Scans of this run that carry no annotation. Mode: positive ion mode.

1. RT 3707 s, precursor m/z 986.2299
968.9352   100
879.2283   79
966.9171   68
756.8732   67
924.9980   55
449.2358   46
863.4682   44
417.1268   41
447.2329   40
913.8427   38
797.8630   38
283.0870   37
432.2361   35
878.2786   34
901.9048   33
967.9665   31
470.5172   30
595.3961   29
800.7641   28
793.6788   28
521.8039   28
898.9952   27
431.0887   27
641.6815   27
353.3702   26
560.8069   25
727.1158   24
629.4368   24

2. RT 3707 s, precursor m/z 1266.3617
1178.1040   100
1176.0149   17
1250.2205   14
1104.1016   14
1177.1134   13
1090.0844   11
1103.2946   10
1041.8962   7
1119.5131   7
1249.0385   6
954.0775   6
1206.1554   6
631.6681   5
828.1008   5
1248.3213   5
1015.1141   4
1251.2096   4
672.3279   4
1102.1956   4
780.5402   4
1118.2767   4
358.9861   4
1073.9768   3
969.2437   3
656.4358   3
1162.3179   3
822.6787   3

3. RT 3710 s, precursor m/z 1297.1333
1263.0896   100
1249.1074   23
1265.0931   18
1175.1342   17
1264.0098   4
1191.2367   3

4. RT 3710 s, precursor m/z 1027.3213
965.2950   100
429.1727   52
503.1454   44
431.2441   43
504.1192   36
355.1343   34
430.2003   33
505.2015   31
964.2358   28
281.0930   24
356.1540   17
282.1737   15
371.3832   15
341.0101   14
357.1360   13
342.1593   12
846.8391   10
372.2141   9
652.1022   9
267.0021   8
283.0677   8
962.9971   8
968.3434   8
940.1027   7
993.0561   7
949.1898   7
1010.8658   7
670.6628   6

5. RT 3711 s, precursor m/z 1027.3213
964.3843   100
429.0886   88
503.1823   87
504.1405   75
430.1694   67
356.1319   39
963.3571   28
355.0644   28
281.1039   25
1009.0016   21
371.1704   20
445.2072   16
341.0789   13
1009.9006   13
342.1157   13
446.2266   11
282.0619   11
724.6517   10
372.0544   10
298.9855   10
519.2005   9
938.9565   8
267.1489   7
938.0095   7
714.0374   7
805.0948   6
850.7986   6
742.3079   6

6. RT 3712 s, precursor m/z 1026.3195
429.1074   100
503.2262   80
963.3708   74
355.0664   72
280.9999   38
445.1208   22
341.0609   21
961.9855   17
502.5797   14
298.9985   13
937.9206   12
962.7210   11
266.9587   8
371.2135   8
946.9213   7
1007.9869   7
295.0640   6
725.2261   6
965.9324   6
285.0392   5
844.5286   5
359.1219   5
941.6771   5
936.9444   5
519.0696   4
414.9711   4
1009.1208   4
651.1151   4

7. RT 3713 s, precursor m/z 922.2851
355.0689   100
356.0695   56
341.0169   47
281.0505   34
342.0176   29
285.0089   27
266.9984   24
359.0274   22
778.6071   21
299.0610   18
223.0634   17
282.0509   15
654.6140   15
149.0445   12
146.9816   12
360.0288   11
267.9992   11
429.0866   10
286.0091   9
779.6285   9
655.5505   9
225.0425   9
300.0603   8
147.0650   7
430.0886   7
207.0321   6
837.6826   5
306.0060   5

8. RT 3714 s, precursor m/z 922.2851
355.0686   100
341.0166   88
281.0500   84
285.0088   76
266.9981   70
654.6129   46
359.0275   42
299.0605   39
149.0444   26
225.0420   24
223.0629   21
146.9814   18
207.0317   17
147.0652   15
778.6063   12
324.9854   11
221.0835   7
632.6296   5
326.9643   5
268.9764   4
265.0185   4
184.0726   4
339.0379   4
306.0064   4
209.0112   3
344.9756   3
415.0338   3
906.8394   3

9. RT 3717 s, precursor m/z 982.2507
355.0683   100
341.0167   43
281.0498   41
285.0076   22
266.9979   20
299.0604   18
359.0278   18
223.0629   14
429.0869   11
225.0420   8
149.0439   8
147.0651   7
207.0312   6
371.1007   4
415.0326   4

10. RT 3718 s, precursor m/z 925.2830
355.0688   100
357.0666   88
356.0693   83
341.0164   59
281.0499   55
343.0144   39
342.0161   37
285.0095   37
358.0686   36
266.9981   36
282.0503   33
359.0265   31
299.0594   27
286.0099   23
283.0482   22
223.0635   21
360.0267   19
344.0135   18
149.0446   18
287.0070   17
361.0244   17
267.9997   14
300.0622   14
268.9947   14
147.0659   13
430.0794   10
146.9816   9
221.0845   9

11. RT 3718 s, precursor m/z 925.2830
372.1235   100
371.1336   86
446.1680   83
373.1335   82
447.1653   74
445.1692   72
356.1105   71
357.1458   65
355.1071   63
448.1077   61
430.1239   46
431.1947   45
429.1147   41
374.1553   38
343.0296   38
839.7976   37
341.0173   37
358.1332   36
342.0375   31
266.9752   29
432.1338   27
521.1625   21
282.1149   20
522.1481   19
520.2455   18
519.2438   18
344.0901   17
269.0779   17

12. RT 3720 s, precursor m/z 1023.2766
963.7854   100
1004.8885   41
964.7233   33
839.7565   32
390.1214   29
838.7631   27
938.6912   25
1005.9252   17
935.3580   15
330.9981   15
831.0728   11
837.8759   10
919.3364   9
962.6119   9
977.8160   9
987.8130   7
389.3824   7
856.6877   7
392.1290   6
822.9499   5
951.0377   5
986.8347   5
980.5972   5
840.7626   5
733.1638   5
632.7066   5
978.7792   5
861.7290   4

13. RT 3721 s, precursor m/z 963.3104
638.6719   100
904.8513   48
903.7266   43
639.7368   35
945.7681   33
944.8405   33
878.6741   30
902.6851   28
877.6595   22
838.6826   21
839.6620   20
800.7243   18
843.6908   12
844.6697   11
840.5316   10
796.6448   10
837.8354   10
842.3792   10
881.7559   9
927.7661   9
946.8648   8
768.6905   8
879.7874   8
919.7860   7
822.8370   6
823.8699   6
801.8156   6
865.9994   6

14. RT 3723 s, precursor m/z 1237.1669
1189.1284   100
1203.1213   90
1101.1616   33
1115.1545   25
1205.4027   18
1221.2379   12
1204.7996   8
1100.4623   6
1027.1030   6
1203.8889   5
1114.3278   4
1189.7812   4
1013.0310   3

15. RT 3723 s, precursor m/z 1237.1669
1188.1376   100
1202.1923   80
1100.1449   40
1204.1555   29
1114.1738   22
1201.5283   17
1220.0448   15
1187.3033   14
1113.5731   9
1098.9774   7
1203.4448   6
1026.1093   4
1130.1736   4

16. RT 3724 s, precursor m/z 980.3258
430.0656   100
890.2318   83
429.0567   69
355.0367   54
356.1070   39
889.3793   24
838.7498   22
896.6527   20
281.0196   18
503.0953   17
371.1672   12
964.0284   12
445.0635   12
962.8369   11
504.0490   10
341.0439   10
519.1615   10
921.8216   9
520.2138   8
342.0586   7
266.9642   7
887.9855   7
652.2733   6
945.8082   6
858.6517   5
221.0423   5
446.1080   5
651.1673   4

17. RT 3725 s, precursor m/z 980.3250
429.0732   100
889.0593   56
355.0056   46
445.1004   13
796.6646   11
281.0492   11
341.0407   10
503.1684   9
651.1495   9
371.0974   8
895.6933   8
892.0325   8
576.9491   7
837.7127   6
962.8191   6
887.4329   6
920.6092   5
519.2601   5
266.9743   4

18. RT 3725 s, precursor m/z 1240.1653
1191.1276   100
1205.2327   61
1103.0879   31
1207.1779   19
1117.1525   19
1223.0398   13
1204.5659   12
1102.1427   8
1190.0271   7
1116.3286   6
1101.1182   4
1029.1387   4
1206.5326   4

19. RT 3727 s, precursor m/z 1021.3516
962.5506   100
963.7477   76
389.9765   35
838.7328   34
839.7429   25
1005.0294   13
447.2798   9
772.0967   8
864.7009   8
330.8766   8
837.5944   8
1003.9005   8
391.2534   7
937.6978   7
986.1013   7
986.8408   7
959.7555   7
922.9725   6
658.6236   5
804.7670   5
780.6061   5
935.2950   5
813.6785   5
428.4777   4
945.5121   4
860.8431   4
881.6968   4
329.9550   4

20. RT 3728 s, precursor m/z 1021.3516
962.7432   100
390.0562   32
961.6740   22
838.7290   15
839.7122   11
331.0447   10
389.1243   10
837.7802   9
1003.9350   9
936.8525   8
993.4078   6
1002.9340   4
918.7984   4

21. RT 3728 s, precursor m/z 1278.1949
1218.2162   100
369.0939   41
1193.9905   41
822.7657   35
632.6646   30
1129.1500   28
1135.0842   28
1190.8005   28
824.7513   27
837.9902   26
854.7522   25
1260.8436   25
879.5971   23
1081.2646   23
1038.8663   20
1221.0399   19
770.6011   19
846.6897   18
1028.0150   18
1118.0863   18
1262.3049   17
1263.0082   16
967.7996   15
648.7480   15
853.5715   15
975.1495   14
782.6734   13
427.4310   13

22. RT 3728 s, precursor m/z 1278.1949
1260.2231   100
853.8689   93
1022.2351   79
673.5830   78
611.6683   70
941.6541   66
812.9099   66
1190.2220   65
1218.1595   61
852.5923   60
977.8223   59
838.9608   58
708.8513   52
1116.2617   48
613.3297   43
823.8217   42
785.2535   40
676.4929   39
894.6343   36
966.9149   36
1109.2531   32
825.0057   28
1247.2933   27
884.6557   27
809.6885   27
956.7613   27
796.7747   26
746.9337   26

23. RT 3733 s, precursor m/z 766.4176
184.0727   100
164.0077   24
146.9814   22
668.4725   20
120.9656   19
723.5298   16
707.4962   10
294.3143   7
295.3182   7
279.2673   7
323.3483   6
322.3463   6
625.5617   5
603.5746   5
321.3133   5
121.1008   4
95.0849   4
185.0768   4
441.2343   4
109.1007   3
135.1163   3
327.1760   3
97.1006   3
307.2973   3

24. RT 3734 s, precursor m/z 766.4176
723.5524   100
707.5111   78
668.5995   30
625.5564   20
183.9776   13
748.6141   8
749.5081   7
708.9269   6
641.6736   6
643.6738   6
642.6539   5
428.3524   5
406.3224   4
603.6531   4
747.7124   4

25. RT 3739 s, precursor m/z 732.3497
184.0348   100
591.7402   50
393.4070   17
714.7457   14
392.4646   12
713.8489   11
340.4195   6
394.3833   5
365.3857   4
339.3422   3

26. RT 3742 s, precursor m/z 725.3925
351.3670   100
708.3697   39
333.3714   27
340.0056   24
707.3313   7

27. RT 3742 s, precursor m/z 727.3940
351.3748   100
710.2930   92
353.4168   60
342.0782   20
340.0316   18
341.0037   14
334.4041   13
708.8085   10

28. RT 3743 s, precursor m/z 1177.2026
1143.1376   100
1129.1666   74
1161.3011   38
1041.1305   37
1145.2645   36
1055.0177   28
1160.5620   23
1071.2041   10
953.0696   10
967.3373   8
966.5994   6
1143.9235   6
1040.1638   6
1073.7032   4
1164.5327   3
951.0297   3
952.0401   3

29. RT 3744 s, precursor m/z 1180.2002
1131.1642   100
1145.0734   98
1043.1335   47
1147.2395   34
1057.1936   30
1163.2040   29
1130.4189   21
1042.0385   18
1162.1494   17
1146.2994   12
954.9615   9
968.3376   8
969.2113   8
1056.3024   7
1120.3324   7
953.0157   6
1090.2203   5
1041.1359   5
1073.2679   3
1000.9307   3
1092.3337   3
1147.9904   3

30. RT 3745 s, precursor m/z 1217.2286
1200.2563   100
1056.7423   84
1160.8182   72
1201.0948   64
1158.0016   46
1129.8282   39
1133.1266   36
1182.5403   33
982.1277   30
1120.4370   25
1125.5503   24
826.7621   24
784.9661   23
1176.4550   22
957.2094   21
769.6433   21
1026.6323   20
908.2235   20
1082.8479   19
818.9510   17
441.3119   17
1101.0204   17
800.7639   17
817.6030   16
852.7669   16
761.6578   16
1159.3724   16
517.9457   16

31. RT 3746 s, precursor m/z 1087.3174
1071.0801   100
1055.0280   94
1039.1356   42
355.0534   21
1053.3304   15
967.0941   12
429.1965   12
503.1765   9
505.2388   8
357.0800   8
431.1795   8
356.1473   6
504.2252   6
281.0505   6
430.2338   5
1055.6848   4
1069.7596   4
1037.8884   4
445.2295   3
269.0457   3

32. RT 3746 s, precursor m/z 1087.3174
1054.0186   100
1070.1061   93
1038.2554   29
355.0614   20
356.0659   14
1069.1205   12
965.8658   11
429.1752   10
504.1254   10
503.1351   10
1052.2651   9
430.1271   8
1037.3785   8
281.0829   7
577.2277   6
1054.7821   5
371.1980   3
341.0548   3
266.9611   3

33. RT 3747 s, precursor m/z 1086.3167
1053.1156   100
1069.2034   82
1037.1755   32
355.0656   31
429.1260   21
503.1705   16
965.1605   16
1068.4445   14
1051.2347   11
281.0537   9
341.0051   7
445.2268   5
577.0078   5
1035.8550   4
371.1021   4

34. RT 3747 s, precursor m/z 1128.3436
1041.1431   100
1113.1665   46
1025.0767   37
967.2589   29
953.1445   24
1040.2936   18
1112.1600   13
1106.2550   12
1042.2433   8
1039.2605   6
1044.6509   5
1047.5927   5
1043.7573   5
965.4758   4
1068.9121   4
1102.9708   4
716.5856   4
1005.7675   4
1027.6838   3
591.6183   3
1058.0911   3
879.1046   3
833.2143   3
357.0648   3
893.1588   3
966.1454   3
745.1511   3

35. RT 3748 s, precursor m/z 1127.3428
1039.0806   100
965.0849   44
1109.1008   15
951.1055   13
1042.7832   12
905.1513   9
817.2628   8
1109.9451   7
854.9385   6
831.2771   6
1068.3075   5
1067.1626   5
876.9162   4
757.1748   4
697.1948   4
891.3036   4
838.7654   4
535.2883   4
802.8929   3

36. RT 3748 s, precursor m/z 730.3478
421.3531   100
615.6359   97
366.4341   96
658.1658   96
283.0532   93
408.3514   93
484.4011   93
219.7848   89
164.9275   88
589.3586   88
525.9570   84
396.9814   79
223.7612   78
92.0956   77
291.0154   77
130.8669   76

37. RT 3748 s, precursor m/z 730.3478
392.2991   100
393.3234   89
713.6652   49
364.3467   20
340.3630   20
339.3397   19
712.7163   16
365.3075   11
368.4442   8
633.6363   7
671.6390   6
714.7435   5
184.0576   4
590.7168   4
673.5516   3
669.9441   3
643.0994   3

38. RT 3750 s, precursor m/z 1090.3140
1073.0698   100
1057.0342   97
1041.2850   44
357.0327   18
1055.1377   15
1040.6570   14
354.9862   13
969.0328   13
505.4135   12
356.0316   10
431.1528   9
429.1318   8
281.0090   7
506.3116   7
358.0721   6
432.1878   6
1039.8506   5
504.1749   5
430.1062   5
503.1072   5
1024.5156   4
342.9523   4
285.0795   4
373.2031   4
1071.6956   4
1025.3815   4
578.5595   4
282.1003   4

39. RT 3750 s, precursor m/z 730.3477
339.2884   100
367.3196   21
392.2907   17
294.3145   9
184.0729   7
730.3406   6
95.0851   4
97.1006   4
265.2525   3
121.1009   3
109.1008   3
135.1165   3

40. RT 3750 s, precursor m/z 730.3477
392.3293   100
339.3297   24
364.3207   21
712.6981   19
367.3831   7
711.8119   5
391.7068   4

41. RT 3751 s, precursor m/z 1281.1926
1263.0105   100
1264.1281   93
1081.8525   93
1195.9567   63
1245.8954   59
897.6093   47
429.0207   45
747.3090   44
1238.6327   43
997.9894   43
1031.0836   42
1221.3615   40
410.0184   38
707.3820   37
1175.9722   35
729.4720   35
723.9092   35
1222.6223   34
1019.8968   32
1219.3893   31
1015.8285   30
461.1471   29
327.0527   29
1227.1976   29
1098.3054   29
1013.9624   27
355.1826   27
876.3932   27

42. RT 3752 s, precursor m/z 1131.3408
1115.1453   100
1043.0579   48
1027.0254   32
1114.4088   32
969.0663   14
1042.2308   10
685.5363   10
1043.9977   8
1071.0237   8
1041.1831   7
1112.9191   6
1071.7643   5
1046.4973   5
892.7519   5
838.0005   4
853.8559   4
1123.0698   4
967.0804   4
548.3887   3
759.2008   3
683.2242   3
850.9064   3
1027.8716   3

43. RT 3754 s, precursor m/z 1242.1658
1193.1534   100
1135.1305   49
1225.1549   43
1207.0673   40
1119.1742   31
1105.0582   27
1134.2162   21
1192.3483   21
1209.1833   15
1104.0814   10
1208.5410   6
1118.0980   6
1132.9364   6
1224.2657   6
1103.2035   5
1031.2614   5
1117.1635   5
1136.0082   3

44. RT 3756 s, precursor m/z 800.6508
659.7170   100
184.0281   67
740.7593   4

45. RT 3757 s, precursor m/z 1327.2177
1189.1843   100
1221.0975   80
1101.1208   45
1277.3541   38
1293.2836   30
1203.3348   20
1205.1133   20
1115.2648   18
1188.2719   15
1276.6643   15
1175.1998   11
1100.4866   10
1292.5132   9
1027.1139   8
1114.3868   7
1099.0956   6
1187.4657   6
1204.5005   5
1024.9722   5
1113.3604   4
1013.1653   4
1219.4695   4
1263.1868   3
1311.1927   3
1221.9746   3
1087.0712   3
1117.1831   3

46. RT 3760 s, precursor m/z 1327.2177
1188.1666   100
1220.2109   74
1276.2594   71
1100.1857   46
1292.0114   41
1203.9042   24
1114.1940   22
1202.2305   21
1327.2208   20
1187.1920   18
1219.1300   12
1099.2869   9
1308.9431   9
1026.0975   8
1113.3744   8
1130.2081   7
1174.2007   7
1262.2485   7
1309.9105   5
839.9391   4
1201.5780   4
1186.2985   4
1085.1127   4
1085.9618   4
1011.9505   3
1239.3003   3
878.1033   3

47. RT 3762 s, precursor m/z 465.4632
411.4492   100
391.4343   16
373.4145   4
393.4207   3

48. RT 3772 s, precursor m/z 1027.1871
995.0721   100
907.1229   18
1011.0867   15
906.2794   4

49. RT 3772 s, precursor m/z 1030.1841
996.9942   100
909.0598   18
1013.1110   15
908.0929   5
995.7651   3
907.0504   3

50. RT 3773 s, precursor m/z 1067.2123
844.3951   100
843.3903   96
788.3314   53
787.3277   53
900.4540   39
899.4572   31
731.2675   15
955.5240   14
956.5137   14
732.2661   10
242.9262   6
865.6310   5
565.9651   4
756.8106   4
224.7623   4
150.0292   4
322.2124   4
113.9071   4
406.4943   4
142.9674   4
207.1210   4

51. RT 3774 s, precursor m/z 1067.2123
1012.6519   100
1011.6541   67
956.5945   20
955.6151   11

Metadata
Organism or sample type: Homo sapiens
Acquired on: LTQ Orbitrap Velos
Sample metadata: treatment: MERS-CoV delta4b mutant infection; time: 7 hours; method: lipidomics, positive mode; material: Calu-3 2B4 cells
Title: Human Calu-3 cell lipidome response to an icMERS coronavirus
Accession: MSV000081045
